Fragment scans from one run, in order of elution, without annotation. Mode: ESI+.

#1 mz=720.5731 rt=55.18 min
M/Z:
184.008, 184.986, 186.018
Relative:
999, 302, 131

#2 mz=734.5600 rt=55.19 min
M/Z:
183.991, 184.985, 496.481
Relative:
999, 109, 36

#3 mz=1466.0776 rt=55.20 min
M/Z:
692.676, 693.600, 694.689, 695.718, 718.656, 719.630, 720.622, 721.617, 732.656, 733.599, 734.668, 735.732, 746.618, 747.695, 748.732, 749.670, 750.641, 760.684, 761.474, 762.886, 772.918, 773.781, 774.647, 775.613, 787.700, 919.034, 930.543, 931.823, 1095.963, 1108.550, 1109.910, 1200.231, 1285.052, 1408.321, 1409.302, 1450.208
Relative:
185, 456, 564, 148, 484, 999, 867, 361, 111, 139, 240, 218, 349, 572, 406, 274, 90, 93, 152, 98, 139, 262, 424, 219, 116, 94, 94, 205, 72, 300, 243, 71, 81, 195, 118, 131

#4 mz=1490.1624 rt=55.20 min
M/Z:
601.538, 716.699, 717.800, 718.614, 719.622, 731.681, 732.610, 742.617, 746.591, 748.629, 758.625, 772.628, 773.659, 786.630, 901.742, 955.593, 1431.107
Relative:
52, 97, 131, 999, 34, 33, 139, 63, 31, 40, 40, 827, 127, 159, 43, 117, 77

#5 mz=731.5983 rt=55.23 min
M/Z:
184.092, 266.300, 267.268, 294.239, 483.537, 633.702, 689.473
Relative:
999, 309, 260, 42, 57, 39, 89

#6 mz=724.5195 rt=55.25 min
M/Z:
91.053, 93.069, 95.085, 97.064, 105.069, 107.084, 109.100, 117.069, 119.084, 121.100, 123.115, 129.053, 131.084, 133.100, 135.115, 145.099, 147.115, 149.131, 157.099, 159.115, 161.131, 171.115, 173.130, 175.146, 184.071, 185.130, 186.075, 187.146, 199.145, 203.177, 266.281, 284.291, 292.297, 335.254, 361.270, 364.257
Relative:
357, 545, 650, 155, 292, 450, 350, 129, 426, 497, 115, 512, 242, 403, 265, 181, 240, 131, 73, 141, 192, 83, 91, 79, 93, 71, 58, 79, 60, 132, 999, 80, 74, 98, 756, 420

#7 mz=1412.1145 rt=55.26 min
M/Z:
692.560, 693.595, 694.604, 706.733, 707.756, 708.706, 718.614, 719.600, 720.607, 732.739, 733.711, 734.776, 875.694, 876.744, 877.706, 901.665, 902.716, 903.826, 1352.159, 1353.216
Relative:
825, 936, 226, 116, 131, 43, 703, 999, 261, 91, 147, 35, 80, 72, 40, 60, 96, 32, 70, 51

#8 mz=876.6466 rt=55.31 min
M/Z:
387.396, 405.368, 476.265, 504.544, 521.510, 528.612, 536.328, 693.722, 733.930, 735.742, 784.026, 802.488, 817.661, 821.641, 833.296
Relative:
322, 319, 562, 999, 664, 492, 722, 447, 724, 207, 810, 556, 848, 176, 989

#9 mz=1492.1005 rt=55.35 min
M/Z:
718.657, 719.646, 720.699, 721.725, 732.672, 733.627, 734.627, 735.684, 746.669, 747.670, 748.746, 758.609, 759.731, 760.632, 772.769, 773.683, 774.673, 775.725, 786.745, 787.737, 788.738, 901.850, 903.681, 955.716, 956.771, 957.777, 1134.394, 1433.205, 1434.232
Relative:
637, 999, 508, 144, 102, 143, 353, 142, 63, 49, 41, 259, 164, 87, 391, 714, 506, 86, 70, 163, 169, 35, 36, 46, 102, 68, 46, 160, 55

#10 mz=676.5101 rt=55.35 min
M/Z:
95.085, 97.100, 109.100, 121.100, 123.116, 135.115, 184.071, 238.222, 266.282, 267.285, 268.288, 311.254, 312.258, 313.260, 340.287, 364.258, 365.260, 366.264, 535.498
Relative:
48, 45, 30, 52, 38, 59, 187, 41, 89, 114, 54, 652, 999, 583, 33, 94, 121, 76, 36

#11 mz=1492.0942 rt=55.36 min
M/Z:
718.583, 719.598, 720.609, 732.700, 733.715, 734.570, 744.665, 745.710, 746.694, 747.695, 748.699, 758.571, 759.638, 772.580, 773.611, 774.671, 786.779, 787.626, 788.659, 901.675, 902.660, 955.769, 956.697, 1432.185, 1433.130
Relative:
994, 999, 192, 136, 101, 167, 69, 38, 41, 36, 55, 203, 32, 687, 774, 221, 95, 138, 44, 42, 61, 50, 70, 82, 62

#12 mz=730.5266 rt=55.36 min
M/Z:
95.084, 121.100, 135.115, 184.071, 266.281, 589.511
Relative:
39, 32, 30, 999, 380, 280

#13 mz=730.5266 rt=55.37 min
M/Z:
266.315, 268.327, 420.387, 421.402, 605.653, 606.489, 607.605, 688.579
Relative:
999, 162, 72, 57, 215, 37, 50, 95

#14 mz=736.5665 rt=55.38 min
M/Z:
184.036, 185.061, 186.106, 498.275, 533.703, 612.686, 613.531, 715.902, 729.574
Relative:
999, 382, 159, 67, 64, 271, 79, 71, 42

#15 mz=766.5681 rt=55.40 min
M/Z:
184.011, 526.365, 625.562, 707.561
Relative:
689, 81, 999, 105

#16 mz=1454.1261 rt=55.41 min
M/Z:
718.640, 719.623, 720.608, 732.632, 733.641, 734.647, 735.617, 736.615, 748.637, 749.608, 750.679, 902.764, 917.757, 918.737, 919.676, 1394.196, 1395.107
Relative:
859, 999, 318, 90, 120, 530, 668, 182, 97, 134, 50, 36, 75, 106, 35, 51, 59

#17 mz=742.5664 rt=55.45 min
M/Z:
183.986, 502.334, 601.539, 681.558, 682.523, 683.542
Relative:
999, 137, 33, 45, 514, 110

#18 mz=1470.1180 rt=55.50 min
M/Z:
734.609, 735.604, 736.602, 748.596, 749.606, 750.620, 917.713, 918.679, 1410.010, 1411.120
Relative:
808, 999, 229, 130, 138, 41, 47, 65, 43, 31

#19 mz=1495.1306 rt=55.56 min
M/Z:
734.643, 735.651, 748.645, 749.653, 760.648, 761.610, 774.657, 775.669, 917.666, 943.714, 1435.100, 1436.155
Relative:
979, 255, 135, 41, 999, 310, 148, 44, 56, 59, 46, 36

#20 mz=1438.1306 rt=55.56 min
M/Z:
704.650, 718.605, 719.630, 720.615, 732.666, 733.660, 734.637, 901.738, 902.728, 1378.181, 1379.205
Relative:
35, 793, 999, 236, 108, 156, 77, 53, 85, 56, 32

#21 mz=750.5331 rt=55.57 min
M/Z:
91.053, 93.069, 95.084, 98.984, 105.069, 107.084, 109.100, 117.069, 119.084, 121.099, 126.057, 129.052, 129.068, 131.084, 133.100, 135.115, 145.100, 147.114, 159.114, 161.131, 169.101, 184.071, 185.075, 186.076, 187.079, 198.086, 215.034, 266.281, 267.284, 292.295, 354.276, 361.271, 375.765, 386.276, 390.273
Relative:
260, 224, 146, 34, 126, 122, 69, 91, 155, 111, 32, 42, 50, 172, 110, 53, 91, 78, 81, 35, 36, 999, 167, 116, 50, 211, 31, 107, 86, 74, 166, 109, 31, 37, 37

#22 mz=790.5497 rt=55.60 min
M/Z:
146.980, 184.071, 585.517, 605.542, 607.498, 731.489
Relative:
234, 515, 160, 85, 425, 999

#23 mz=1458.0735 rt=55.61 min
M/Z:
333.003, 502.811, 692.714, 693.858, 716.610, 718.729, 720.709, 721.741, 730.632, 734.798, 735.864, 737.654, 740.697, 742.588, 745.261, 748.528, 750.579, 767.085, 768.671, 840.072, 899.692, 920.791, 921.605, 1346.312, 1397.812, 1399.202
Relative:
84, 164, 317, 217, 999, 309, 416, 338, 194, 240, 262, 75, 350, 835, 42, 92, 230, 264, 266, 54, 114, 71, 109, 90, 110, 88

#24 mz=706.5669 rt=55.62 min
M/Z:
266.318, 268.337, 388.474, 560.692, 561.574, 582.620, 583.590, 631.012
Relative:
492, 70, 43, 436, 675, 155, 999, 64

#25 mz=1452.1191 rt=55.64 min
M/Z:
692.601, 693.692, 718.622, 719.602, 732.655, 733.673, 734.606, 735.603, 748.607, 749.607, 760.618, 761.638, 917.617, 918.696, 1393.136, 1394.153
Relative:
120, 42, 999, 413, 102, 54, 616, 308, 127, 52, 74, 46, 90, 53, 33, 48

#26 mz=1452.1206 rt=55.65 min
M/Z:
692.581, 706.673, 718.617, 719.486, 732.677, 734.632, 748.638, 760.619, 901.775, 917.686, 1393.194
Relative:
114, 35, 999, 38, 100, 597, 117, 84, 36, 100, 37

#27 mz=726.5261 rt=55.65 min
M/Z:
91.053, 92.056, 93.069, 94.072, 95.084, 96.088, 97.064, 105.069, 106.072, 107.084, 108.087, 109.100, 117.068, 119.084, 120.087, 121.100, 122.103, 129.053, 131.084, 132.087, 133.099, 134.103, 135.115, 145.099, 147.115, 203.177, 204.180, 266.280, 267.284, 268.288, 361.267, 362.272, 363.276, 364.255, 365.258, 366.264
Relative:
800, 225, 674, 196, 709, 209, 179, 502, 202, 392, 161, 230, 258, 744, 372, 513, 178, 606, 356, 161, 479, 274, 194, 159, 202, 165, 218, 907, 999, 396, 239, 374, 246, 218, 307, 235

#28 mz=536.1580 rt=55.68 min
M/Z:
147.064, 149.043, 167.053, 221.082, 223.061, 225.040, 239.092, 281.048, 299.058, 326.962, 341.014, 344.972, 355.066, 359.024, 415.032
Relative:
75, 723, 128, 155, 118, 60, 65, 940, 999, 113, 121, 312, 37, 165, 407

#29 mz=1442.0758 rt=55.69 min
M/Z:
111.937, 150.812, 161.166, 184.071, 185.074, 194.986, 225.768, 236.759, 253.825, 281.043, 429.294, 432.870, 484.548, 697.452, 697.493, 839.770, 922.764, 962.794, 1150.727, 1191.089, 1259.921, 1298.258
Relative:
46, 53, 43, 999, 136, 45, 41, 49, 41, 52, 42, 54, 43, 39, 40, 47, 58, 58, 49, 53, 49, 257

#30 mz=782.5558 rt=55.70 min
M/Z:
146.980, 184.071, 467.247, 577.512, 599.493, 723.484, 782.558
Relative:
876, 156, 30, 380, 999, 675, 434

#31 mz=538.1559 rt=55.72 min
M/Z:
147.064, 149.043, 150.042, 151.040, 167.053, 169.051, 221.082, 222.081, 223.062, 224.062, 225.054, 239.092, 241.088, 281.048, 282.048, 283.045, 299.058, 300.058, 301.055, 326.961, 327.961, 328.959, 341.013, 342.014, 343.012, 344.972, 345.973, 346.969, 357.064, 359.024, 360.023, 361.022, 415.030, 416.032, 417.030, 505.102
Relative:
85, 999, 112, 265, 160, 56, 160, 40, 132, 43, 69, 48, 33, 781, 381, 878, 803, 351, 953, 42, 35, 89, 54, 41, 142, 107, 86, 305, 36, 95, 56, 228, 112, 136, 855, 66

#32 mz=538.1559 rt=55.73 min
M/Z:
281.056, 282.022, 283.012, 505.137, 521.079
Relative:
80, 48, 114, 335, 999

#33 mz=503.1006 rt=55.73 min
M/Z:
147.063, 149.043, 167.053, 221.082, 239.092, 281.048, 299.058, 326.962, 341.013, 344.972, 359.024, 415.032
Relative:
88, 999, 183, 203, 59, 557, 581, 177, 91, 406, 147, 218

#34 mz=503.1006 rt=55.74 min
M/Z:
221.062, 281.054, 299.334, 341.018, 415.053, 443.407
Relative:
142, 999, 48, 334, 419, 44

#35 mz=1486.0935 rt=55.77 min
M/Z:
718.558, 742.594, 743.639, 744.653, 756.728, 758.698, 760.620, 761.669, 762.656, 768.617, 769.648, 782.812, 901.945, 1427.167
Relative:
665, 497, 32, 999, 40, 81, 561, 392, 306, 579, 48, 61, 54, 50

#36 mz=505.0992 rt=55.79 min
M/Z:
124.998, 140.939, 147.064, 149.043, 150.042, 151.040, 161.052, 163.014, 167.053, 169.050, 175.943, 181.024, 188.878, 214.877, 221.080, 223.077, 224.913, 281.047, 282.047, 283.044, 291.989, 299.058, 300.058, 301.056, 305.853, 319.673, 344.971, 345.971, 346.969, 361.021, 417.034, 445.262, 473.326, 483.182
Relative:
71, 48, 91, 999, 122, 318, 44, 138, 155, 47, 42, 50, 40, 42, 121, 60, 49, 264, 127, 232, 44, 231, 104, 332, 43, 46, 120, 81, 299, 87, 75, 60, 41, 45

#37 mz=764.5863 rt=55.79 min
M/Z:
184.071, 185.074, 186.075, 187.079
Relative:
999, 436, 459, 98

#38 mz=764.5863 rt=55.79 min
M/Z:
184.021, 185.087, 186.066, 187.082, 579.621, 636.627, 705.532, 706.769, 721.603
Relative:
999, 495, 524, 140, 34, 37, 463, 39, 42

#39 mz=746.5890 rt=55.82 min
M/Z:
183.996, 185.011, 186.046, 605.618, 703.483
Relative:
999, 175, 53, 31, 133

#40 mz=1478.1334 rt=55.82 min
M/Z:
717.965, 718.623, 732.600, 734.584, 744.586, 748.609, 758.699, 760.595, 761.739, 774.595, 901.772, 943.626, 1419.246
Relative:
58, 999, 107, 159, 277, 40, 36, 757, 35, 125, 34, 114, 52

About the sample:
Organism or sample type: Homo sapiens
MS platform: LTQ Orbitrap Velos
Sample: treatment: pandemic H1N1 influenza virus (Cal04); extract: MPLEx chloroform/methanol, organic phase (lipids); material: cultured lung cells, lipid extract; time: 36 h; strain: Calu-3; method: lipidomics LC-MS/MS, positive mode, C18 column, LTQ Orbitrap Velos
Title: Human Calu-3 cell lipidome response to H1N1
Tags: omics, lipidomics, H7N9
MassIVE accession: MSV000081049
